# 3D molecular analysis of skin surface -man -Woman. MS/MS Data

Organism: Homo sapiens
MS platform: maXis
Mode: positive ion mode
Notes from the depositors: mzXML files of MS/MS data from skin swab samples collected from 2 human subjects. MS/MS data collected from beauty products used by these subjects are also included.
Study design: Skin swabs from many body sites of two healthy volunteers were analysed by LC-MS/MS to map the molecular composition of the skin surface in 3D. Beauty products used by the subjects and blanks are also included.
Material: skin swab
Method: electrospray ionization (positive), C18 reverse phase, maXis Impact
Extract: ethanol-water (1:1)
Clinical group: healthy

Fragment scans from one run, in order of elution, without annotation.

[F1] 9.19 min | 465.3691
96.877 101
207.953 61
243.927 68
257.969 59
302.906 61
321.658 72
365.162 83
427.345 94
444.796 81
453.871 92
461.694 81
463.368 110
463.826 68
465.373 999

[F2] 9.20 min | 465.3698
223.158 45
226.956 46
263.740 42
287.266 61
293.006 43
302.121 42
323.188 44
352.279 53
395.036 46
463.360 74
463.737 50
463.810 44
463.840 54
465.371 999

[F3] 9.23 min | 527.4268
171.141 66
185.195 79
226.953 170
252.889 61
327.064 66
353.254 61
371.227 62
395.091 59
443.974 61
452.893 73
503.314 66
511.316 75
525.415 62
527.426 999

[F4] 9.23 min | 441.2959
92.019 163
205.992 112
209.190 152
246.864 112
311.280 146
315.152 149
373.901 159
377.926 142
384.321 122
400.326 105
425.344 125
439.315 122
439.352 159
441.296 999

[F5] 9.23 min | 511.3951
236.239 102
242.928 99
261.099 92
306.889 123
359.831 109
425.262 82
439.340 75
441.286 75
442.290 90
471.017 90
508.440 94
508.855 104
509.311 87
511.395 999

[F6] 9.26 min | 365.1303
90.979 62
158.963 145
159.959 43
161.016 61
226.952 167
233.786 55
234.914 55
245.104 49
255.221 54
263.998 58
267.994 68
294.932 50
307.251 53
365.135 999

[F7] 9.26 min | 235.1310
128.058 191
135.048 215
168.077 225
176.161 157
210.897 157
235.129 999

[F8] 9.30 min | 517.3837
180.916 173
184.889 160
226.948 321
233.106 539
234.133 189
261.143 164
270.970 140
273.183 152
380.941 152
485.357 230
514.346 185
515.234 169
515.343 160
517.383 999

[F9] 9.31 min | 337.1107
103.875 128
134.999 150
152.863 64
163.139 89
170.026 51
187.049 54
212.794 147
219.206 89
268.251 144
303.302 147
321.311 80
335.189 109
335.223 96
337.106 999

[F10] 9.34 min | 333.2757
119.085 198
196.977 223
217.759 162
220.942 152
263.119 218
264.943 152
293.182 157
321.793 208
331.140 152
333.272 999

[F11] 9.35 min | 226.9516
116.975 151
158.963 999
161.076 204
169.087 335
185.111 223
210.114 204

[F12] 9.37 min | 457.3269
107.862 111
109.096 102
140.049 79
180.882 109
226.941 75
315.996 69
327.070 77
371.691 82
411.897 125
414.296 71
443.827 86
455.299 109
455.360 86
457.330 999

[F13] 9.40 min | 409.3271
162.931 74
194.105 42
195.099 94
274.187 65
301.200 98
341.270 76
342.927 63
370.222 78
371.154 78
406.927 78
407.233 56
407.321 54
407.369 49
409.325 999

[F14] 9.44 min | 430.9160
144.922 96
184.107 148
223.976 125
226.952 999
229.020 96
243.039 112
268.956 105
311.291 162
362.924 373
363.942 112
365.132 142
428.230 145
428.300 96
429.319 188

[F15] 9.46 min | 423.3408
216.928 151
218.926 131
353.265 46
356.068 124
376.040 111
378.831 69
383.393 174
384.196 72
421.236 75
421.363 118
421.404 144
423.345 999

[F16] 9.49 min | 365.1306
114.856 44
126.936 52
158.964 134
159.982 39
196.001 46
226.951 197
227.955 36
228.948 37
236.068 41
285.056 38
299.207 37
347.304 38
354.965 38
365.132 999

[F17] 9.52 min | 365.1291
78.084 50
90.975 54
108.032 54
158.962 175
214.010 61
226.951 197
243.097 53
252.864 42
290.842 50
294.133 42
362.690 61
362.815 41
363.243 62
365.133 999

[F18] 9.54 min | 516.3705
88.014 65
158.966 73
226.959 145
227.952 70
242.927 68
287.163 68
307.258 68
345.874 79
400.903 80
411.166 68
462.926 70
480.345 80
514.390 68
516.371 999

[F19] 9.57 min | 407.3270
109.102 832
186.188 777
337.110 999
403.159 361
404.391 388
405.328 832

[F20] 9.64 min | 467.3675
125.989 92
158.961 97
226.949 76
289.299 78
360.899 78
401.226 75
423.285 94
427.229 103
444.162 88
447.499 88
465.157 75
465.373 145
465.419 97
467.371 999

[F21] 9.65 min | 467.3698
148.854 63
158.966 58
195.945 59
226.961 109
228.960 75
248.029 63
298.031 52
330.980 67
400.138 62
401.282 80
427.344 56
430.915 144
465.373 126
467.368 999

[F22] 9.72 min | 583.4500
106.952 161
111.109 185
311.297 210
313.253 235
328.226 164
550.878 207
574.173 196
580.379 325
580.507 200
580.717 207
580.873 175
581.081 185
581.471 546
583.449 999

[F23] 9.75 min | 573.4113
226.949 86
258.087 94
260.307 88
345.196 125
437.438 145
501.060 88
537.391 127
555.531 108
570.729 103
571.051 103
571.339 90
571.391 110
571.906 101
573.413 999

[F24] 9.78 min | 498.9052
158.960 185
192.879 119
205.244 166
226.951 999
294.934 138
321.865 148
360.329 148
362.925 369
430.329 170
432.876 109
496.310 163
496.403 116
497.237 109
497.268 123

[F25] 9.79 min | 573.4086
109.102 162
149.095 119
175.051 136
188.982 105
299.322 128
362.926 185
506.324 116
570.034 119
570.400 148
570.446 114
571.351 125
571.389 114
571.465 150
573.410 999

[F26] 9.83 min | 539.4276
171.151 260
255.234 206
314.272 130
336.935 197
404.919 148
429.318 143
447.824 237
470.326 161
536.364 229
536.595 161
537.024 251
537.264 179
537.402 188
539.427 999

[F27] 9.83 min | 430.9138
105.074 98
111.979 85
198.983 89
226.950 999
227.948 67
253.184 67
293.973 60
311.296 220
362.917 66
363.922 83
365.139 85
374.825 91
428.395 85
429.355 62

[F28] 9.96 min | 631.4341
158.965 378
184.216 215
226.950 605
295.932 211
362.920 467
430.909 999
498.903 589
566.882 430
620.471 215
626.081 223
628.084 223
628.428 211
629.473 333
631.440 641

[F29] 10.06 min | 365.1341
102.078 86
126.977 64
187.150 88
195.119 76
225.184 58
241.039 46
243.101 52
247.240 60
253.127 94
317.094 98
323.227 82
341.237 56
362.205 96
365.133 999

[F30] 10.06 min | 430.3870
158.966 224
213.158 230
228.175 251
309.275 538
311.296 503
313.288 251
318.915 300
330.821 196
335.037 203
365.265 272
417.698 293
427.366 210
428.382 286
430.388 999

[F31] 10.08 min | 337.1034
148.189 40
170.987 95
196.916 85
199.834 60
200.781 70
219.879 72
252.873 70
258.862 60
275.104 68
289.080 103
304.314 107
321.301 79
331.335 62
337.101 999

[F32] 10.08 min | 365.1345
157.904 141
226.944 157
233.087 116
298.227 122
298.856 135
304.710 119
306.244 132
349.199 132
365.136 999

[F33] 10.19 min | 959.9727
372.870 333
430.907 333
486.862 271
533.271 287
552.890 364
887.172 403
904.645 256
931.633 325
937.906 287
940.712 372
947.317 302
955.789 395
958.308 279
959.972 999

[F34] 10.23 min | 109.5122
89.006 386
90.505 303
91.502 344
98.506 372
99.509 999
